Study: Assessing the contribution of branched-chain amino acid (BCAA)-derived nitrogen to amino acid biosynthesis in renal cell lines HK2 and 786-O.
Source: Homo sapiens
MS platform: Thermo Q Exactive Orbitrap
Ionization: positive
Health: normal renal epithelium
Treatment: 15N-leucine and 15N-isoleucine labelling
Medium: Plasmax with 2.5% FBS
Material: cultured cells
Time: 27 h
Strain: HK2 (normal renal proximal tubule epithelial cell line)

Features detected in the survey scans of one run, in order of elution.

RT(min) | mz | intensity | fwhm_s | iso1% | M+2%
10.38 | 105.953 | 1.9e5 | 28 | - | -
10.38 | 427.152 | 1.8e5 | 5 | - | -
10.38 | 232.040 | 1.6e5 | 15 | - | -
10.38 | 107.070 | 1.6e5 | 18 | - | -
10.38 | 242.157 | 1.5e5 | 6 | - | -
10.38 | 141.090 | 1.1e5 | 19 | - | -
10.38 | 103.086 | 1.0e5 | 10 | - | -
10.38 | 157.097 | 1.0e5 | 24 | - | -
10.38 | 215.163 | 9.1e4 | 19 | - | -
10.40 | 216.066 | 1.2e6 | 10 | - | -
10.40 | 275.102 | 6.6e5 | 8 | - | -
10.40 | 183.077 | 5.1e5 | 50 | - | -
10.40 | 164.066 | 3.7e5 | 24 | - | -
10.40 | 103.955 | 3.5e5 | 40 | - | -
10.40 | 193.094 | 3.3e5 | 6 | - | -
10.40 | 246.180 | 3.2e5 | 11 | - | -
10.40 | 367.163 | 2.9e5 | 6 | - | -
10.40 | 136.061 | 2.8e5 | 28 | - | -
10.40 | 212.124 | 2.3e5 | 14 | - | -
10.40 | 256.165 | 2.2e5 | 21 | - | -
10.40 | 430.070 | 1.7e5 | 11 | - | -
10.40 | 322.153 | 1.6e5 | 10 | - | -
10.40 | 190.118 | 1.5e5 | 16 | - | -
10.40 | 353.050 | 1.2e5 | 6 | - | -
10.40 | 247.165 | 1.2e5 | 18 | - | -
10.40 | 164.136 | 1.2e5 | 18 | - | -
10.40 | 365.104 | 1.1e5 | 8 | - | -
10.40 | 141.138 | 1.0e5 | 14 | - | -
10.40 | 152.128 | 1.0e5 | 6 | - | -
10.42 | 352.054 | 6.9e5 | 21 | - | -
10.42 | 261.120 | 6.7e5 | 29 | - | -
10.42 | 196.080 | 5.3e5 | 59 | - | -
10.42 | 77.021 | 3.8e5 | 5 | - | -
10.42 | 212.108 | 3.2e5 | 10 | - | -
10.42 | 301.142 | 3.1e5 | 9 | - | -
10.42 | 329.172 | 3.0e5 | 6 | - | -
10.42 | 345.126 | 2.6e5 | 6 | - | -
10.42 | 156.069 | 2.1e5 | 13 | - | -
10.42 | 289.255 | 2.0e5 | 15 | - | -
10.42 | 192.039 | 1.9e5 | 10 | - | -
10.42 | 194.048 | 1.9e5 | 10 | - | -
10.42 | 277.198 | 1.8e5 | 19 | - | -
10.42 | 369.003 | 1.8e5 | 9 | - | -
10.42 | 349.066 | 1.7e5 | 6 | - | -
10.42 | 212.080 | 1.6e5 | 20 | - | -
10.42 | 358.162 | 1.6e5 | 5 | - | -
10.42 | 212.115 | 1.6e5 | 11 | - | -
10.42 | 168.068 | 1.4e5 | 10 | - | -
10.42 | 215.023 | 1.2e5 | 7 | - | -
10.44 | 348.069 | 7.9e5 | 14 | - | -
10.44 | 298.095 | 3.2e5 | 23 | - | -
10.44 | 377.202 | 2.7e5 | 6 | - | -
10.44 | 342.201 | 2.2e5 | 12 | - | -
10.44 | 400.243 | 2.2e5 | 16 | - | -
10.44 | 193.133 | 1.4e5 | 10 | - | -
10.46 | 101.059 | 7.5e5 | 15 | - | -
10.46 | 194.117 | 5.7e5 | 23 | - | -
10.46 | 100.075 | 5.2e5 | 14 | - | -
10.46 | 270.147 | 5.1e5 | 10 | - | -
10.46 | 659.136 | 4.7e5 | 15 | 51 | -
10.46 | 501.166 | 4.4e5 | 14 | 43 | -
10.46 | 248.034 | 3.8e5 | 11 | - | -
10.46 | 316.283 | 3.1e5 | 23 | - | -
10.46 | 212.061 | 2.9e5 | 10 | - | -
10.46 | 212.180 | 2.1e5 | 10 | - | -
10.46 | 313.174 | 2.1e5 | 38 | - | -
10.46 | 107.047 | 1.7e5 | 10 | - | -
10.46 | 164.091 | 1.7e5 | 6 | - | -
10.46 | 117.065 | 1.6e5 | 19 | - | -
10.46 | 220.094 | 9.2e4 | 6 | - | -
10.48 | 76.019 | 4.9e5 | 14 | - | -
10.48 | 304.161 | 4.1e5 | 7 | - | -
10.48 | 219.097 | 4.0e5 | 10 | - | -
10.48 | 251.184 | 3.7e5 | 50 | - | -
10.48 | 212.081 | 3.2e5 | 12 | - | -
10.48 | 477.139 | 3.2e5 | 5 | - | -
10.48 | 99.055 | 2.8e5 | 48 | - | -
10.48 | 306.180 | 2.3e5 | 20 | - | -
10.48 | 323.143 | 1.2e5 | 7 | - | -
10.51 | 76.020 | 7.3e5 | 11 | - | -
10.51 | 77.021 | 6.6e5 | 10 | - | -
10.51 | 132.050 | 5.1e5 | 5 | - | -
10.51 | 366.143 | 5.0e5 | 10 | - | -
10.51 | 290.079 | 4.1e5 | 7 | - | -
10.51 | 212.052 | 3.4e5 | 16 | - | -
10.51 | 85.047 | 1.4e5 | 7 | - | -
10.51 | 77.271 | 1.1e5 | 10 | - | -
10.51 | 85.039 | 9.5e4 | 16 | - | -
10.53 | 162.021 | 6.3e5 | 15 | - | -
10.53 | 245.058 | 5.9e5 | 13 | - | -
10.53 | 234.055 | 3.1e5 | 10 | - | -
10.53 | 389.176 | 2.9e5 | 7 | - | -
10.53 | 100.021 | 2.6e5 | 7 | - | -
10.55 | 131.033 | 1.1e6 | 6 | - | -
10.55 | 308.114 | 7.8e5 | 14 | - | -
10.55 | 291.064 | 5.5e5 | 10 | - | -
10.55 | 306.074 | 5.2e5 | 15 | - | -
10.55 | 84.041 | 4.9e5 | 5 | - | -
10.55 | 308.238 | 4.4e5 | 13 | - | -
10.55 | 177.032 | 2.6e5 | 13 | - | -
10.55 | 289.048 | 1.1e5 | 7 | - | -
10.57 | 212.084 | 7.7e5 | 21 | - | -
10.57 | 308.149 | 7.1e5 | 11 | - | -
10.57 | 347.042 | 3.8e5 | 13 | - | -
10.57 | 191.067 | 3.7e5 | 8 | - | -
10.57 | 130.036 | 3.6e5 | 4 | - | -
10.57 | 88.039 | 3.5e5 | 11 | - | -
10.57 | 130.043 | 3.4e5 | 15 | - | -
10.57 | 308.055 | 3.3e5 | 10 | - | -
10.57 | 348.043 | 2.9e5 | 6 | - | -
10.57 | 264.158 | 1.4e5 | 20 | - | -
10.57 | 311.098 | 1.3e5 | 12 | - | -
10.59 | 476.057 | 3.0e5 | 8 | - | -
10.59 | 230.185 | 1.6e5 | 18 | - | -
10.61 | 172.060 | 9.1e5 | 13 | - | -
10.61 | 98.984 | 8.2e5 | 20 | - | -
10.61 | 192.024 | 8.1e5 | 19 | - | -
10.61 | 386.191 | 4.9e5 | 14 | - | -
10.61 | 85.028 | 4.5e5 | 9 | - | -
10.61 | 360.144 | 3.4e5 | 9 | - | -
10.61 | 193.021 | 3.2e5 | 8 | - | -
10.61 | 80.049 | 3.1e5 | 6 | - | -
10.61 | 261.154 | 1.7e5 | 13 | - | -
10.61 | 91.988 | 1.1e5 | 20 | - | -
10.63 | 359.147 | 1.2e6 | 19 | - | -
10.63 | 276.154 | 2.7e5 | 5 | - | -
10.65 | 148.069 | 7.8e5 | 14 | - | -
10.65 | 130.034 | 5.5e5 | 9 | - | -
10.65 | 148.074 | 5.4e5 | 16 | - | -
10.65 | 149.039 | 4.8e5 | 10 | - | -
10.65 | 252.107 | 4.4e5 | 10 | - | -
10.65 | 149.076 | 3.9e5 | 11 | - | -
10.65 | 149.106 | 2.4e5 | 13 | - | -
10.65 | 130.040 | 1.5e5 | 13 | - | -
10.65 | 149.007 | 1.5e5 | 16 | - | -
10.67 | 148.111 | 6.7e5 | 5 | - | -
10.67 | 148.036 | 6.3e5 | 6 | - | -
10.67 | 189.086 | 5.8e5 | 14 | - | -
10.67 | 88.075 | 5.7e5 | 9 | - | -
10.67 | 148.082 | 5.3e5 | 9 | - | -
10.67 | 130.065 | 4.4e5 | 10 | - | -
10.67 | 227.033 | 3.8e5 | 16 | - | -
10.67 | 212.062 | 3.6e5 | 33 | - | -
10.67 | 130.009 | 2.8e5 | 11 | - | -
10.67 | 234.133 | 2.6e5 | 11 | - | -
10.67 | 222.169 | 2.5e5 | 18 | - | -
10.67 | 204.133 | 2.5e5 | 8 | - | -
10.67 | 168.068 | 1.4e5 | 28 | - | -
10.70 | 170.042 | 5.9e5 | 15 | - | -
10.70 | 149.052 | 5.2e5 | 5 | - | -
10.70 | 215.093 | 4.2e5 | 33 | - | -
10.70 | 124.058 | 3.7e5 | 16 | - | -
10.70 | 384.547 | 3.3e5 | 4 | - | -
10.70 | 268.059 | 2.8e5 | 6 | - | -
10.70 | 289.256 | 2.5e5 | 6 | - | -
10.70 | 104.055 | 2.3e5 | 14 | - | -
10.70 | 335.062 | 1.1e5 | 9 | - | -
10.72 | 428.035 | 6.5e5 | 11 | - | -
10.72 | 523.145 | 2.6e5 | 10 | - | -
10.72 | 233.076 | 2.1e5 | 11 | - | -
10.72 | 361.170 | 2.0e5 | 19 | - | -
10.72 | 171.039 | 2.0e5 | 6 | - | -
10.72 | 252.137 | 1.0e5 | 15 | - | -
10.74 | 686.095 | 1.0e6 | 14 | 44 | -
10.74 | 254.018 | 4.3e5 | 10 | - | -
10.74 | 524.056 | 3.7e5 | 13 | - | -
10.74 | 242.058 | 2.8e5 | 13 | - | -
10.74 | 212.122 | 2.1e5 | 8 | - | -
10.76 | 213.093 | 6.2e5 | 42 | - | -
10.76 | 431.117 | 3.8e5 | 9 | - | -
10.76 | 173.020 | 2.4e5 | 10 | - | -
10.76 | 95.060 | 1.6e5 | 10 | - | -
10.78 | 136.061 | 1.1e6 | 20 | - | -
10.78 | 320.035 | 4.6e5 | 12 | - | -
10.78 | 191.110 | 4.3e5 | 33 | - | -
10.78 | 453.099 | 2.6e5 | 10 | - | -
10.78 | 217.060 | 2.3e5 | 14 | - | -
10.78 | 256.165 | 2.1e5 | 11 | - | -
10.78 | 137.058 | 1.9e5 | 10 | - | -
10.78 | 306.253 | 1.4e5 | 23 | - | -
10.78 | 117.065 | 1.2e5 | 15 | - | -
10.78 | 228.268 | 1.2e5 | 20 | - | -
10.80 | 272.170 | 5.9e5 | 15 | - | -
10.80 | 244.165 | 4.7e5 | 18 | - | -
10.80 | 260.026 | 3.6e5 | 13 | - | -
10.80 | 195.002 | 3.4e5 | 9 | - | -
10.80 | 423.182 | 2.3e5 | 10 | - | -
10.80 | 409.139 | 1.9e5 | 8 | - | -
10.80 | 342.201 | 1.9e5 | 21 | - | -
10.80 | 249.095 | 1.8e5 | 8 | - | -
10.80 | 495.100 | 1.5e5 | 8 | - | -
10.80 | 283.164 | 1.5e5 | 18 | - | -
10.80 | 316.160 | 1.5e5 | 9 | - | -
10.80 | 567.108 | 1.4e5 | 15 | - | -
10.80 | 374.035 | 1.3e5 | 13 | - | -
10.80 | 385.315 | 1.2e5 | 10 | - | -
10.80 | 133.073 | 1.2e5 | 8 | - | -
10.82 | 445.163 | 4.8e5 | 10 | - | -
10.82 | 344.064 | 3.2e5 | 10 | - | -
10.82 | 112.050 | 3.2e5 | 9 | - | -
10.82 | 158.080 | 2.1e5 | 9 | - | -
10.82 | 438.200 | 1.7e5 | 8 | - | -
10.82 | 252.047 | 1.6e5 | 10 | - | -
10.82 | 129.065 | 1.5e5 | 9 | - | -
10.82 | 382.199 | 1.4e5 | 11 | - | -
10.82 | 157.073 | 1.3e5 | 9 | - | -
10.82 | 246.132 | 1.2e5 | 14 | - | -
10.82 | 611.182 | 1.2e5 | 19 | - | -
10.82 | 568.182 | 1.0e5 | 13 | - | -
10.84 | 98.984 | 8.3e5 | 17 | - | -
10.84 | 212.127 | 4.3e5 | 42 | - | -
10.84 | 251.053 | 2.3e5 | 10 | - | -
10.84 | 132.101 | 1.9e5 | 10 | - | -
10.84 | 280.091 | 1.8e5 | 8 | - | -
10.84 | 132.065 | 1.8e5 | 9 | - | -
10.84 | 139.050 | 1.6e5 | 10 | - | -
10.84 | 227.102 | 1.5e5 | 5 | - | -
10.84 | 125.090 | 1.4e5 | 11 | - | -
10.84 | 257.148 | 1.4e5 | 23 | - | -
10.84 | 237.195 | 1.3e5 | 13 | - | -
10.84 | 220.177 | 1.2e5 | 16 | - | -
10.84 | 242.157 | 1.2e5 | 8 | - | -
10.84 | 232.039 | 1.1e5 | 10 | - | -
10.84 | 275.257 | 1.1e5 | 23 | - | -
10.84 | 228.122 | 1.0e5 | 27 | - | -
10.86 | 113.070 | 1.1e6 | 5 | - | -
10.86 | 315.157 | 8.5e5 | 47 | - | -
10.86 | 212.124 | 2.6e5 | 20 | - | -
10.86 | 306.180 | 1.9e5 | 13 | - | -
10.86 | 212.177 | 1.8e5 | 13 | - | -
10.86 | 212.111 | 1.7e5 | 14 | - | -
10.86 | 277.198 | 1.7e5 | 28 | - | -
10.86 | 165.113 | 1.2e5 | 33 | - | -
10.86 | 401.194 | 1.2e5 | 18 | - | -
10.86 | 336.309 | 1.2e5 | 29 | - | -
10.86 | 154.086 | 1.1e5 | 23 | - | -
10.86 | 160.096 | 9.3e4 | 10 | - | -
10.86 | 249.107 | 9.3e4 | 9 | - | -
10.86 | 188.127 | 9.2e4 | 11 | - | -
10.86 | 297.147 | 9.0e4 | 11 | - | -
10.89 | 135.048 | 8.1e5 | 5 | - | -
10.89 | 172.096 | 2.4e5 | 10 | - | -
10.89 | 388.225 | 2.1e5 | 9 | - | -
10.89 | 189.123 | 1.6e5 | 10 | - | -
10.89 | 300.201 | 1.4e5 | 15 | - | -
10.89 | 145.097 | 1.4e5 | 25 | - | -
10.89 | 134.039 | 1.3e5 | 7 | - | -
10.89 | 350.325 | 1.3e5 | 11 | - | -
10.89 | 213.017 | 1.3e5 | 5 | - | -
10.89 | 264.158 | 1.2e5 | 14 | - | -
10.89 | 329.192 | 1.2e5 | 11 | - | -
10.89 | 129.127 | 1.2e5 | 10 | - | -
10.89 | 116.107 | 9.6e4 | 13 | - | -
10.91 | 333.176 | 5.6e5 | 13 | 7 | -
10.91 | 367.120 | 2.0e5 | 11 | - | -
10.91 | 81.044 | 1.7e5 | 25 | - | -
10.91 | 331.110 | 1.6e5 | 9 | - | -
10.91 | 212.078 | 1.6e5 | 14 | - | -
10.91 | 496.419 | 1.2e5 | 10 | - | -
10.93 | 116.034 | 1.2e6 | 11 | - | -
10.93 | 88.075 | 7.4e5 | 13 | - | -
10.93 | 199.034 | 5.9e5 | 11 | - | -
10.93 | 89.036 | 5.6e5 | 13 | - | -
10.93 | 220.018 | 4.2e5 | 11 | - | -
10.93 | 117.031 | 3.0e5 | 10 | - | -
10.93 | 114.066 | 2.9e5 | 19 | - | -
10.93 | 159.083 | 2.8e5 | 8 | - | -
10.93 | 403.192 | 2.8e5 | 11 | - | -
10.93 | 254.044 | 1.9e5 | 9 | - | -
10.93 | 245.149 | 1.7e5 | 22 | - | -
10.93 | 240.169 | 1.4e5 | 15 | - | -
10.93 | 100.039 | 1.4e5 | 16 | - | -
10.93 | 128.107 | 1.3e5 | 20 | - | -
10.93 | 220.094 | 1.2e5 | 13 | - | -
10.93 | 262.123 | 1.2e5 | 13 | - | -
10.93 | 364.341 | 1.1e5 | 6 | - | -
10.95 | 219.097 | 5.8e5 | 13 | - | -
10.95 | 133.097 | 4.8e5 | 13 | - | -
10.95 | 130.097 | 3.8e5 | 10 | - | -
10.95 | 333.027 | 3.2e5 | 10 | - | -
10.95 | 175.071 | 3.1e5 | 11 | - | -
10.95 | 306.128 | 1.7e5 | 7 | - | -
10.95 | 117.091 | 1.2e5 | 20 | - | -
10.95 | 131.081 | 1.0e5 | 16 | - | -
10.95 | 137.045 | 1.0e5 | 10 | - | -
10.97 | 200.102 | 1.2e6 | 10 | - | -
10.97 | 177.100 | 9.2e5 | 10 | 7 | -
10.97 | 178.008 | 7.4e5 | 17 | - | -
10.97 | 115.086 | 6.8e5 | 10 | - | -
10.97 | 114.055 | 4.6e5 | 13 | - | -
10.97 | 157.060 | 3.4e5 | 11 | - | -
10.97 | 144.065 | 3.1e5 | 13 | - | -
10.97 | 242.076 | 2.8e5 | 10 | - | -
10.97 | 141.065 | 2.8e5 | 10 | - | -
10.97 | 158.092 | 2.7e5 | 11 | - | -
10.97 | 373.179 | 2.2e5 | 10 | - | -
10.97 | 409.124 | 2.0e5 | 14 | - | -
10.97 | 156.026 | 2.0e5 | 9 | - | -
10.97 | 375.037 | 1.6e5 | 8 | - | -
10.97 | 237.910 | 1.4e5 | 18 | - | -
10.97 | 142.086 | 1.4e5 | 16 | - | -
10.97 | 189.178 | 1.4e5 | 22 | - | -
10.97 | 164.091 | 1.4e5 | 8 | - | -
10.97 | 223.096 | 1.3e5 | 20 | - | -
10.97 | 173.092 | 1.2e5 | 14 | - | -
10.97 | 538.161 | 1.2e5 | 11 | - | -
10.97 | 239.063 | 1.2e5 | 7 | - | -
10.97 | 103.086 | 1.1e5 | 20 | - | -
10.97 | 170.128 | 1.0e5 | 22 | - | -
10.99 | 162.075 | 1.1e6 | 11 | - | -
10.99 | 387.189 | 8.6e5 | 13 | 19 | -
10.99 | 160.073 | 3.1e5 | 10 | - | -
10.99 | 274.067 | 2.1e5 | 13 | - | -
10.99 | 351.197 | 2.1e5 | 9 | - | -
10.99 | 432.067 | 1.3e5 | 8 | - | -
10.99 | 247.165 | 1.2e5 | 8 | - | -
10.99 | 193.133 | 1.2e5 | 9 | - | -
10.99 | 116.143 | 1.0e5 | 14 | - | -
11.01 | 88.075 | 7.6e5 | 23 | - | -
11.01 | 391.192 | 3.4e5 | 11 | - | -
11.01 | 159.070 | 3.2e5 | 10 | - | -
11.01 | 462.145 | 1.9e5 | 5 | - | -
11.01 | 456.199 | 1.7e5 | 9 | - | -
11.01 | 179.005 | 1.7e5 | 15 | - | -
11.01 | 260.221 | 1.6e5 | 16 | - | -
11.01 | 157.097 | 1.5e5 | 6 | - | -
11.01 | 470.142 | 1.4e5 | 9 | - | -
11.01 | 280.164 | 1.4e5 | 9 | - | -
11.01 | 111.055 | 1.3e5 | 21 | - | -
11.01 | 254.993 | 1.1e5 | 21 | - | -
11.01 | 82.052 | 1.1e5 | 15 | - | -
11.01 | 225.134 | 1.1e5 | 13 | - | -
11.01 | 141.050 | 1.1e5 | 28 | - | -
11.01 | 159.021 | 9.7e4 | 9 | - | -
11.03 | 246.109 | 5.3e5 | 13 | - | -
11.03 | 192.032 | 3.3e5 | 10 | - | -
11.03 | 433.202 | 2.0e5 | 9 | - | -
11.03 | 86.095 | 2.0e5 | 27 | - | -
11.03 | 122.081 | 1.8e5 | 25 | - | -
11.03 | 127.086 | 1.5e5 | 44 | - | -
11.03 | 468.388 | 1.2e5 | 24 | - | -
11.03 | 392.286 | 1.0e5 | 18 | - | -
11.03 | 143.081 | 9.1e4 | 20 | - | -
11.03 | 247.226 | 9.1e4 | 8 | - | -
11.05 | 285.118 | 5.1e5 | 10 | - | -
11.05 | 246.155 | 2.0e5 | 13 | - | -
11.05 | 166.097 | 1.8e5 | 24 | - | -
11.05 | 237.169 | 1.3e5 | 9 | - | -
11.05 | 512.414 | 1.3e5 | 22 | - | -
11.05 | 109.101 | 1.1e5 | 14 | - | -
11.07 | 381.102 | 2.7e5 | 10 | - | -
11.07 | 130.086 | 2.2e5 | 27 | - | -
11.07 | 146.026 | 1.5e5 | 8 | - | -
11.07 | 430.070 | 1.3e5 | 9 | - | -
11.07 | 236.148 | 1.1e5 | 6 | - | -
11.07 | 286.115 | 9.3e4 | 5 | - | -
11.09 | 125.107 | 2.0e5 | 22 | - | -
11.09 | 412.111 | 1.6e5 | 5 | - | -
11.09 | 203.222 | 1.6e5 | 5 | - | -
11.09 | 84.063 | 1.4e5 | 24 | - | -
11.09 | 246.078 | 1.4e5 | 15 | - | -
11.09 | 236.112 | 1.3e5 | 10 | - | -
11.12 | 409.171 | 1.0e6 | 10 | - | -
11.12 | 365.104 | 7.8e5 | 28 | 9 | -
11.12 | 381.149 | 3.2e5 | 13 | - | -
11.12 | 360.148 | 2.1e5 | 11 | - | -
11.12 | 363.186 | 2.0e5 | 14 | - | -
11.12 | 449.131 | 1.8e5 | 6 | - | -
11.12 | 115.094 | 1.8e5 | 13 | - | -
11.12 | 570.455 | 1.5e5 | 23 | - | -
11.12 | 170.117 | 1.5e5 | 16 | - | -
11.12 | 361.073 | 1.4e5 | 10 | - | -
11.12 | 249.107 | 1.3e5 | 6 | - | -
11.12 | 343.122 | 1.3e5 | 8 | - | -
11.12 | 244.117 | 1.2e5 | 27 | - | -
11.12 | 134.081 | 1.2e5 | 21 | - | -
11.12 | 367.128 | 1.1e5 | 9 | - | -
11.12 | 220.169 | 1.1e5 | 9 | - | -
11.12 | 193.094 | 1.1e5 | 5 | - | -
11.14 | 184.061 | 1.1e6 | 10 | - | -
11.14 | 184.003 | 7.5e5 | 9 | - | -
11.14 | 130.159 | 5.4e5 | 200 | - | -
11.14 | 310.234 | 2.1e5 | 6 | - | -
11.16 | 184.051 | 6.2e5 | 4 | - | -
11.16 | 195.122 | 3.1e5 | 34 | - | -
11.16 | 148.096 | 2.1e5 | 19 | - | -
11.16 | 389.110 | 1.3e5 | 8 | - | -
11.16 | 513.137 | 8.9e4 | 10 | - | -
11.18 | 184.139 | 9.8e5 | 9 | - | -
11.18 | 146.165 | 7.2e5 | 39 | - | -
11.18 | 184.104 | 5.7e5 | 14 | - | -
11.18 | 656.250 | 3.0e5 | 16 | - | -
11.18 | 162.112 | 2.4e5 | 7 | - | -
11.18 | 461.137 | 2.2e5 | 19 | - | -
11.18 | 80.972 | 1.8e5 | 9 | - | -
11.18 | 186.073 | 1.4e5 | 24 | - | -
11.20 | 576.191 | 8.7e5 | 18 | 27 | -
11.20 | 548.169 | 5.0e5 | 15 | 19 | -
11.20 | 339.107 | 4.4e5 | 13 | - | -
11.20 | 311.598 | 3.4e5 | 14 | - | -
